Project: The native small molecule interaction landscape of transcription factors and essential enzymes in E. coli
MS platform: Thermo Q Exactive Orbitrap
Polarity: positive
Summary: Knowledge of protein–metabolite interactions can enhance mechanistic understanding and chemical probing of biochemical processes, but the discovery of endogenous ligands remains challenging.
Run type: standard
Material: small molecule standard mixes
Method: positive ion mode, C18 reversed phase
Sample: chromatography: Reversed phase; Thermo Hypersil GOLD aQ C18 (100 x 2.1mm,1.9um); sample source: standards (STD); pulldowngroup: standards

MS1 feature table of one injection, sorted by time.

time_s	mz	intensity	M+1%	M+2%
234	244.133	2.0e8	16	1
234	185.096	7.4e7	14	1
234	170.072	2.3e7	14	1
234	266.115	2.0e7	16	1
234	153.070	1.6e7	14	1
234	487.259	1.3e7	34	6
234	169.065	1.3e7	12	-
234	202.122	1.0e7	14	1
234	154.077	5.6e6	13	-
234	155.085	5.4e6	15	-
234	152.062	5.4e6	13	-
234	344.057	3.1e6	17	3
234	227.106	1.8e6	18	-
234	155.049	1.7e6	-	-
234	235.062	1.3e6	7	-
234	183.080	1.2e6	14	-
234	509.240	9.4e5	37	-
234	250.141	8.1e5	14	-
234	168.057	7.6e5	-	-
234	328.085	7.2e5	19	16
234	316.063	6.5e5	20	-
234	311.887	4.5e5	-	-
234	428.151	4.5e5	-	-
234	289.191	4.4e5	20	-
234	334.029	4.0e5	17	20
234	157.065	3.8e5	14	-
234	282.088	3.4e5	-	-
234	339.055	3.3e5	26	-
234	298.052	3.3e5	-	-
234	249.078	3.3e5	-	-
234	385.061	3.1e5	20	-
234	217.052	2.6e5	-	-
234	493.266	2.6e5	-	-
234	587.183	2.4e5	-	-
235	184.088	2.0e6	-	-
235	401.290	3.8e5	20	-
235	151.054	3.7e5	-	-
235	246.242	3.4e5	19	-
235	272.164	3.0e5	21	-
235	243.126	3.0e5	-	-
235	156.057	2.8e5	11	-
235	260.128	2.6e5	-	-
236	255.159	2.8e5	-	-
236	226.180	2.4e5	-	-
237	158.154	1.6e6	11	-
238	209.111	2.9e5	-	-
239	393.238	4.2e5	25	-
240	359.185	7.4e5	20	-
240	223.133	3.1e5	-	-
240	341.175	3.0e5	22	-
241	211.126	4.4e5	10	-
243	253.141	3.2e7	13	1
243	245.175	2.8e7	15	1
243	515.230	1.8e7	28	14
243	167.143	1.4e7	11	1
243	259.190	1.4e7	15	1
243	231.159	1.1e7	13	1
243	303.089	5.7e6	13	9
243	213.148	5.6e6	13	-
243	195.138	4.7e6	13	-
243	199.169	4.5e6	13	-
243	227.164	3.7e6	14	-
243	177.127	3.2e6	13	-
243	499.257	2.8e6	28	4
243	285.078	2.5e6	12	7
243	159.117	1.9e6	13	-
243	317.104	1.8e6	14	10
243	510.228	1.8e6	32	10
243	330.113	1.8e6	14	-
243	267.067	1.4e6	12	-
243	483.280	1.3e6	32	-
243	485.268	1.3e6	24	-
243	513.234	1.1e6	-	-
243	287.116	1.0e6	15	-
243	185.153	9.7e5	11	-
243	569.149	9.6e5	32	10
243	799.301	8.9e5	42	-
243	363.092	8.8e5	20	9
243	299.094	8.6e5	13	48
243	537.212	8.4e5	23	12
243	248.185	8.0e5	11	-
243	287.143	7.8e5	17	19
243	344.128	7.8e5	19	-
243	519.225	7.6e5	35	-
243	316.097	7.5e5	-	-
243	729.409	6.9e5	-	-
243	237.167	6.7e5	13	17
243	514.235	6.5e5	-	-
243	209.154	6.2e5	17	-
243	275.123	5.9e5	-	-
243	514.221	5.1e5	-	-
243	269.106	4.6e5	12	-
243	783.328	4.3e5	-	-
243	150.136	3.6e5	-	-
243	198.185	3.5e5	-	-
243	305.127	3.3e5	-	-
243	505.275	3.0e5	-	-
243	411.110	2.8e5	20	-
243	179.107	2.5e5	-	-
245	443.233	3.9e5	35	-
245	223.064	2.6e5	-	-
246	439.233	3.4e5	29	-
248	174.128	3.0e6	13	-
248	335.183	6.0e5	17	-
248	267.195	2.9e5	17	-
249	311.185	1.4e7	18	2
249	369.133	1.2e7	23	4
249	333.167	4.6e6	18	2
249	209.117	2.1e6	13	-
249	255.123	1.4e6	14	-
249	237.112	1.2e6	13	-
249	293.175	1.0e6	19	-
249	350.115	7.4e5	21	-
249	391.115	6.3e5	20	-
249	191.107	4.9e5	11	-
249	251.128	3.6e5	14	-
249	181.122	3.5e5	-	-
249	383.115	2.9e5	23	-
249	285.112	2.7e5	18	-
249	368.126	2.7e5	-	-
249	397.131	2.5e5	24	-
250	225.149	5.0e5	-	-
251	277.180	1.7e6	17	-
251	203.107	1.1e6	14	-
251	317.173	9.5e5	19	-
251	165.055	9.3e5	9	-
251	161.096	8.7e5	12	-
251	221.117	5.4e5	13	-
251	299.162	4.9e5	19	-
251	381.136	2.5e5	20	-
255	393.121	9.8e5	16	20
255	295.191	8.7e5	19	-
255	363.179	6.0e5	18	-
255	358.223	2.5e5	17	-
256	265.180	6.1e5	17	-
257	513.234	2.8e5	27	-
259	415.212	1.4e6	26	4
259	329.122	5.3e5	14	10
260	195.102	6.6e5	13	-
260	167.071	2.9e5	-	-
261	293.175	1.3e6	18	-
262	191.155	1.7e6	14	-
264	237.149	9.3e5	15	-
264	325.201	7.4e5	18	-
264	387.194	6.8e5	22	3
264	221.103	5.1e5	10	8
264	158.154	2.4e5	-	-
265	274.274	4.3e6	18	1
267	438.185	2.8e5	28	-
269	290.269	1.3e6	17	4
270	230.248	3.4e6	15	1
270	337.133	9.2e5	16	12
270	223.064	3.1e5	-	-
271	395.364	5.6e6	27	4
271	272.165	1.6e6	18	2
271	354.285	7.4e5	20	-
271	359.241	2.5e5	18	-
271	417.346	2.5e5	26	-
272	258.279	4.7e5	16	-
273	277.180	2.9e5	-	-
273	272.201	2.7e5	-	-
274	235.169	2.2e6	16	-
274	171.084	1.3e6	9	-
274	195.175	7.7e5	15	-
274	219.087	4.8e5	11	9
275	377.125	1.9e6	17	14
275	289.129	7.9e5	12	-
275	259.099	3.1e5	-	-
276	229.120	6.0e6	15	-
276	207.138	4.3e6	14	-
276	224.165	4.0e6	13	-
276	277.110	2.4e6	12	8
276	151.075	2.2e6	12	-
276	307.063	1.6e6	14	3
276	291.125	1.0e6	13	14
276	187.169	7.2e5	13	-
276	433.204	6.6e5	-	-
276	417.230	4.8e5	-	-
276	291.090	4.0e5	13	-
276	399.219	3.3e5	21	-
276	179.143	3.0e5	11	-
276	431.246	2.8e5	-	-
276	247.122	2.8e5	-	-
278	249.185	7.3e5	17	-
281	438.185	4.2e5	25	-
281	281.173	2.7e5	15	-
283	237.098	2.6e5	11	10
289	200.201	2.5e5	-	-
291	301.141	3.6e6	17	2
291	279.159	2.1e6	18	2
291	205.086	1.3e6	12	-
291	379.084	3.4e5	21	14
293	293.209	2.4e5	15	-
295	299.062	2.8e5	-	-
297	417.175	2.5e5	-	-
298	186.185	2.9e5	11	-
299	258.186	4.0e5	-	-
299	191.143	2.7e5	14	-
302	302.306	1.1e6	19	-
303	318.301	4.1e5	18	-
